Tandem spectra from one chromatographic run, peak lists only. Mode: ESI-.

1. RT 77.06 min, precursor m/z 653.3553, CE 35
(635.3281 | 100)|(609.4355 | 20)|(417.3359 | 12)|(458.9388 | 10)|(509.1729 | 9)|(223.2174 | 9)|(408.1741 | 6)|(355.3935 | 6)|(617.6077 | 6)|(399.1245 | 6)|(607.1307 | 5)|(210.9446 | 4)|(569.1567 | 4)|(535.6249 | 4)|(447.0492 | 3)|(534.1426 | 3)|(406.8979 | 2)|(610.7193 | 2)

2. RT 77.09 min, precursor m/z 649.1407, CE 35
(605.1547 | 100)|(606.0544 | 3)|(589.1783 | 2)

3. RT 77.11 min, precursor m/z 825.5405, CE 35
(766.5234 | 100)|(765.9160 | 43)|(782.2551 | 9)|(808.7698 | 4)|(676.1157 | 4)|(780.4139 | 3)

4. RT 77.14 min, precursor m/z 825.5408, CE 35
(765.4228 | 100)|(778.8973 | 2)

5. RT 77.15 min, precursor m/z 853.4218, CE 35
(735.5853 | 100)|(809.3821 | 71)|(749.4479 | 50)|(793.4350 | 36)|(679.1608 | 35)|(835.6090 | 35)|(773.6552 | 33)|(581.6865 | 23)|(523.4186 | 17)|(543.4373 | 16)|(765.3996 | 15)|(368.2099 | 13)|(685.4003 | 9)|(559.2017 | 9)|(777.5635 | 9)|(819.4394 | 9)|(807.0745 | 9)|(728.5446 | 9)|(447.4695 | 8)|(755.5444 | 7)|(579.2529 | 7)|(761.6735 | 6)

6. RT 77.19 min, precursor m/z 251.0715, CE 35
(207.1991 | 100)|(223.1282 | 82)|(208.0850 | 70)|(222.2359 | 24)|(233.0860 | 21)|(209.1827 | 12)|(224.1716 | 12)|(192.9420 | 11)|(174.0421 | 10)|(177.8649 | 6)

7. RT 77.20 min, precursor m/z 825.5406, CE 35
(765.4526 | 100)

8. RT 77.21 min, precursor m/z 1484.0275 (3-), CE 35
(1454.0630 | 100)|(1458.7650 | 22)|(1448.2455 | 19)|(1463.0579 | 18)|(1444.0986 | 12)|(1462.4301 | 12)|(1309.1742 | 10)|(1964.2662 | 10)|(1468.5841 | 8)|(1986.6576 | 7)|(1452.6886 | 6)|(1323.8965 | 6)|(1965.2136 | 4)|(1309.9458 | 4)|(1456.3185 | 4)|(1848.0477 | 3)|(1456.9604 | 3)|(1985.9193 | 3)|(1438.2162 | 2)|(1341.6956 | 2)|(1879.5809 | 2)|(1610.7921 | 2)

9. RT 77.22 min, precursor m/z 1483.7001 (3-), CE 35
(1453.8402 | 100)|(1462.5375 | 49)|(1447.8210 | 23)|(1458.3082 | 21)|(1443.8337 | 14)|(1452.7521 | 14)|(1309.3257 | 14)|(1964.1282 | 10)|(1323.5500 | 10)|(1985.8971 | 9)|(1468.3226 | 9)|(1437.8469 | 6)|(1964.7325 | 6)|(1458.9552 | 5)|(1869.9220 | 4)|(1446.7345 | 3)|(1299.3203 | 3)|(1847.9260 | 3)|(1461.8306 | 3)|(1948.7684 | 2)|(1379.8629 | 2)|(1456.4115 | 2)

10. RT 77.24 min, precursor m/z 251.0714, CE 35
(223.0453 | 100)|(208.2325 | 79)|(222.1556 | 49)|(233.2369 | 15)|(195.1025 | 12)|(169.0067 | 9)|(179.1202 | 9)|(181.1107 | 9)|(205.9187 | 8)|(224.0039 | 8)|(167.0128 | 7)

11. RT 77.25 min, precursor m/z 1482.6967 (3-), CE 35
(1453.8131 | 100)|(1458.3461 | 31)|(1462.2439 | 28)|(1964.0465 | 15)|(1986.0499 | 14)|(1447.8734 | 12)|(1462.9664 | 11)|(1308.9497 | 11)|(1444.0604 | 11)|(1453.1132 | 11)|(1309.5504 | 8)|(1452.2509 | 7)|(1323.7155 | 6)|(1468.0342 | 5)|(1848.3788 | 4)|(1447.1792 | 4)|(1870.0725 | 4)|(1437.7838 | 4)|(1364.9948 | 4)|(1270.8215 | 2)|(1377.2241 | 2)|(1298.8390 | 2)

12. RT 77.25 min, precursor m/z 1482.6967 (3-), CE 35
(1454.1422 | 100)|(1462.7258 | 37)|(1458.6699 | 28)|(1448.0020 | 15)|(1444.2043 | 15)|(1453.5033 | 13)|(1309.2706 | 12)|(1986.6376 | 9)|(1964.2406 | 8)|(1452.7052 | 7)|(1468.7574 | 7)|(1323.9465 | 7)|(1985.9797 | 5)|(1964.9968 | 5)|(1848.4866 | 4)|(1364.9314 | 3)|(1437.9746 | 3)|(1365.7593 | 3)|(1857.3684 | 3)|(1467.9974 | 3)|(1456.8361 | 3)|(1303.2261 | 3)

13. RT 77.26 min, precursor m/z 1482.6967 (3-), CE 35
(1454.3116 | 100)|(1462.8997 | 28)|(1458.8915 | 20)|(1448.4329 | 13)|(1309.8528 | 12)|(1444.3547 | 10)|(1452.9978 | 8)|(1987.0424 | 7)|(1324.2905 | 7)|(1964.6947 | 6)|(1468.9030 | 6)|(1965.3308 | 5)|(1299.4613 | 5)|(1986.3138 | 5)|(1456.8953 | 4)|(1365.9036 | 4)|(1308.9666 | 3)|(1848.5382 | 3)|(1459.6097 | 2)

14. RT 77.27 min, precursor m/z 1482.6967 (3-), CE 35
(1453.5128 | 100)|(1462.0836 | 31)|(1458.5468 | 22)|(1452.8771 | 20)|(1447.4918 | 15)|(1452.0167 | 14)|(1308.8695 | 13)|(1963.3665 | 12)|(1457.8535 | 12)|(1985.6918 | 10)|(1323.2596 | 9)|(1323.9519 | 6)|(1364.9175 | 6)|(1437.5594 | 5)|(1456.1844 | 5)|(1964.1754 | 5)|(1443.1439 | 5)|(1443.7523 | 4)|(1441.5571 | 3)|(1303.0845 | 3)|(1467.5985 | 3)|(1446.8232 | 3)

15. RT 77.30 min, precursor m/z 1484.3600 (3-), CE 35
(1454.2782 | 100)|(1462.8676 | 32)|(1459.0199 | 24)|(1448.3722 | 17)|(1309.5771 | 15)|(1444.3093 | 9)|(1986.8928 | 8)|(1964.5110 | 8)|(1468.8525 | 7)|(1453.0179 | 6)|(1323.9406 | 5)|(1365.5637 | 4)|(1986.1542 | 4)|(1299.6436 | 3)|(1438.1469 | 3)|(1456.5988 | 3)|(1965.4407 | 3)|(1324.6447 | 3)|(1442.3385 | 2)

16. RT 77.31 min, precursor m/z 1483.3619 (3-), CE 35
(1453.5382 | 100)|(1458.1293 | 25)|(1462.3192 | 21)|(1308.8052 | 18)|(1443.4203 | 18)|(1452.9109 | 18)|(1447.4409 | 14)|(1461.6122 | 12)|(1964.0199 | 10)|(1452.0089 | 9)|(1468.2197 | 8)|(1985.2821 | 7)|(1323.2247 | 7)|(1986.0807 | 6)|(1364.8242 | 5)|(1448.1562 | 5)|(1847.6117 | 5)|(1437.5824 | 4)|(1963.1096 | 4)|(1467.5004 | 4)|(1379.5876 | 4)|(1438.5511 | 2)

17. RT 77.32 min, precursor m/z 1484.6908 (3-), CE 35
(1454.5631 | 100)|(1463.2184 | 32)|(1459.1801 | 28)|(1309.8038 | 17)|(1448.7920 | 11)|(1986.9364 | 10)|(1964.9249 | 9)|(1324.6815 | 8)|(1469.0212 | 7)|(1444.7678 | 7)|(1453.2941 | 6)|(1444.1398 | 6)|(1365.8263 | 5)|(1965.8409 | 5)|(1448.0991 | 5)|(1848.9397 | 4)|(1438.5946 | 3)|(1987.8284 | 3)|(1453.9540 | 3)|(1462.5563 | 2)|(1380.4021 | 2)|(1457.4933 | 2)

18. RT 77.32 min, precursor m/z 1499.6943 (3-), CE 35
(1443.7621 | 100)|(1987.3396 | 52)|(690.7426 | 38)|(1893.3907 | 26)|(1656.5498 | 25)|(1499.7032 | 23)|(1238.3892 | 16)

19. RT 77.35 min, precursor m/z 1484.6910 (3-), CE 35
(1454.6205 | 100)|(1463.2050 | 29)|(1459.1906 | 22)|(1448.6521 | 17)|(1444.6505 | 12)|(1309.7141 | 12)|(1469.0789 | 8)|(1324.4619 | 8)|(1965.0587 | 7)|(1987.2454 | 7)|(1453.3153 | 5)|(1965.9430 | 4)|(1310.3999 | 4)|(1849.3684 | 4)|(1986.6320 | 3)|(1365.8428 | 3)|(1438.6565 | 3)|(1987.8536 | 3)|(1871.0336 | 3)|(1342.3925 | 2)|(1439.7755 | 2)|(1299.6705 | 2)

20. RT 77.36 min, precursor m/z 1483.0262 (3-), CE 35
(1453.4037 | 100)|(1461.7963 | 39)|(1452.4890 | 26)|(1457.7311 | 26)|(1447.0544 | 14)|(1308.3833 | 11)|(1985.3362 | 9)|(1443.0952 | 9)|(1467.7100 | 8)|(1963.4496 | 7)|(1309.0811 | 6)|(1322.9253 | 5)|(1456.3522 | 5)|(1962.7094 | 4)|(1364.5967 | 4)|(1391.2634 | 4)|(1323.5648 | 4)|(1379.5576 | 4)|(1447.7013 | 3)|(1869.8925 | 3)|(1408.4791 | 3)|(1302.4153 | 2)

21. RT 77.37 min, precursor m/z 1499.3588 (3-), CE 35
(1469.2118 | 100)|(1138.0143 | 61)|(1366.8737 | 37)|(1062.7567 | 23)|(1872.1671 | 20)

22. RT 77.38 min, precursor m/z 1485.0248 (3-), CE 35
(1455.0665 | 100)|(1463.7021 | 36)|(1459.6376 | 25)|(1310.3507 | 17)|(1445.1432 | 13)|(1449.0699 | 11)|(1453.7493 | 8)|(1965.6210 | 7)|(1469.6019 | 6)|(1987.5541 | 6)|(1988.2268 | 5)|(1325.0646 | 5)|(1366.4386 | 4)|(1439.1427 | 4)|(1966.2385 | 4)|(1378.4055 | 3)|(1849.9738 | 3)|(1457.7589 | 3)|(1380.9919 | 2)|(1300.4626 | 2)|(1455.7794 | 2)|(1443.0245 | 2)

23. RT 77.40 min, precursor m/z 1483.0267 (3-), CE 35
(1453.1869 | 100)|(1461.8136 | 29)|(1457.7837 | 21)|(1308.8082 | 13)|(1443.2271 | 12)|(1452.0704 | 10)|(1447.4232 | 9)|(1963.1814 | 9)|(1985.1703 | 7)|(1985.8300 | 6)|(1322.9852 | 5)|(1450.0648 | 5)|(1323.6091 | 4)|(1847.0651 | 4)|(1467.3802 | 4)|(1954.4718 | 4)|(1441.2222 | 4)|(1446.7960 | 4)|(1308.1450 | 4)|(1455.8879 | 4)|(1298.5707 | 3)|(1364.9121 | 3)

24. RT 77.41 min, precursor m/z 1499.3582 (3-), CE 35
(1477.9843 | 100)|(1902.0535 | 90)|(1887.8229 | 33)|(1988.1200 | 16)

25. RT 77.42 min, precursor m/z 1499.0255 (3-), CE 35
(1880.0641 | 100)|(1477.5184 | 71)|(738.6035 | 37)|(1902.0695 | 36)|(1047.3748 | 15)

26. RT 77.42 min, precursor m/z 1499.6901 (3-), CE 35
(1472.4006 | 100)|(1474.7220 | 71)|(1162.5139 | 49)|(1894.2072 | 45)|(1881.2640 | 43)

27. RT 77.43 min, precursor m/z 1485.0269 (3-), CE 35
(1454.9869 | 100)|(1463.6361 | 27)|(1459.7480 | 26)|(1310.2498 | 13)|(1469.5424 | 11)|(1448.8868 | 11)|(1445.0057 | 10)|(1987.7848 | 10)|(1965.6158 | 8)|(1453.6373 | 7)|(1449.4928 | 6)|(1324.8828 | 6)|(1457.5955 | 6)|(1849.5441 | 5)|(1966.3478 | 4)|(1366.3690 | 4)|(1858.8284 | 3)|(1458.9467 | 3)|(1378.1694 | 3)|(1988.4520 | 3)|(1439.0187 | 3)|(1987.1248 | 2)

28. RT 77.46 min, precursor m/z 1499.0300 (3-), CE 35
(1706.6146 | 100)|(1477.8401 | 83)|(1986.6632 | 79)|(1021.1665 | 71)|(1424.5094 | 68)|(1480.4291 | 62)|(1050.3221 | 42)

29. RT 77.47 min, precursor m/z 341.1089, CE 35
(178.9407 | 100)|(323.3031 | 50)|(297.2500 | 36)|(160.8996 | 19)|(112.9820 | 18)|(325.1089 | 14)|(118.9647 | 12)|(142.9493 | 12)|(101.0434 | 9)|(279.2240 | 8)|(322.1840 | 8)|(280.8626 | 8)|(130.8873 | 8)|(278.2328 | 6)|(283.2665 | 5)|(183.0534 | 5)|(295.3545 | 5)|(227.1190 | 4)|(149.0418 | 4)|(184.1319 | 3)|(251.0053 | 3)|(305.1730 | 3)

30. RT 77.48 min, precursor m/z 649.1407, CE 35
(606.1859 | 100)|(597.2447 | 8)|(604.6808 | 6)|(521.4802 | 5)|(614.3665 | 3)|(190.0669 | 3)|(615.1499 | 3)|(574.6039 | 3)|(617.3934 | 3)|(582.3714 | 3)|(631.1776 | 3)|(603.6255 | 3)|(636.0981 | 3)

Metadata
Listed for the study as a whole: Petroselinum crispum, blank sample
Acquired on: LTQ-FT (Thermo Fisher Scientific)
This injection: tissue: shoot; treatment: greenhouse grown, 15N labeled; organism: Petroselinum crispum; cultivar: Paramount
Data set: LC-MS analysis of parsley
Accession: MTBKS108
